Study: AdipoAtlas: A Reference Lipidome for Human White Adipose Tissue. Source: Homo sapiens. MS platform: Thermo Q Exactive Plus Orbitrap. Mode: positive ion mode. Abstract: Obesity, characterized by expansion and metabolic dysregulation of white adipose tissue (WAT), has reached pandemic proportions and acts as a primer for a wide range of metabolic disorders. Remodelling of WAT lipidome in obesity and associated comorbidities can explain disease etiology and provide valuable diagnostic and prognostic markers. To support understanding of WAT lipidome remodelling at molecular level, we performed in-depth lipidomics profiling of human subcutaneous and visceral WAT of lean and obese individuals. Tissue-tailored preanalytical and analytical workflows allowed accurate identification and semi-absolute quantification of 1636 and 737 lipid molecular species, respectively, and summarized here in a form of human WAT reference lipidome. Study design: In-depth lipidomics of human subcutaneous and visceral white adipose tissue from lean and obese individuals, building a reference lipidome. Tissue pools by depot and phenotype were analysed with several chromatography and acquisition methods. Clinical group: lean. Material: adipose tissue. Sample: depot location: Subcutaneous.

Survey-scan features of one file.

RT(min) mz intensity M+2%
3.39 646.433 3.2e5 -
3.41 201.976 3.1e5 -
3.41 672.453 2.3e5 -
3.42 452.322 1.8e6 4
3.42 457.278 9.6e5 -
3.43 234.207 5.6e5 -
3.43 315.964 4.0e5 -
3.43 614.758 3.5e5 -
3.43 595.386 2.3e5 -
3.44 153.114 2.6e6 -
3.44 165.114 1.9e6 -
3.44 167.129 1.1e6 -
3.44 194.140 8.0e5 -
3.44 179.129 7.9e5 -
3.44 180.125 6.9e5 -
3.44 177.114 6.8e5 -
3.44 206.140 6.6e5 -
3.44 152.118 6.1e5 -
3.44 208.156 5.0e5 -
3.44 169.145 4.9e5 -
3.44 181.145 4.5e5 -
3.44 218.140 3.3e5 -
3.44 193.144 3.1e5 -
3.44 191.129 3.1e5 -
3.44 220.156 2.5e5 -
3.44 214.086 3.6e5 -
3.45 645.430 1.1e6 -
3.45 637.971 3.1e5 -
3.47 614.424 2.7e5 -
3.48 214.253 2.3e6 -
3.49 637.469 4.1e5 -
3.49 648.381 3.8e5 -
3.49 337.170 2.9e5 -
3.49 199.006 2.5e5 -
3.49 599.748 2.3e5 -
3.50 214.095 3.3e5 -
3.50 297.991 3.1e5 -
3.50 214.085 3.9e5 -
3.50 203.070 2.6e5 -
3.50 297.942 2.5e5 -
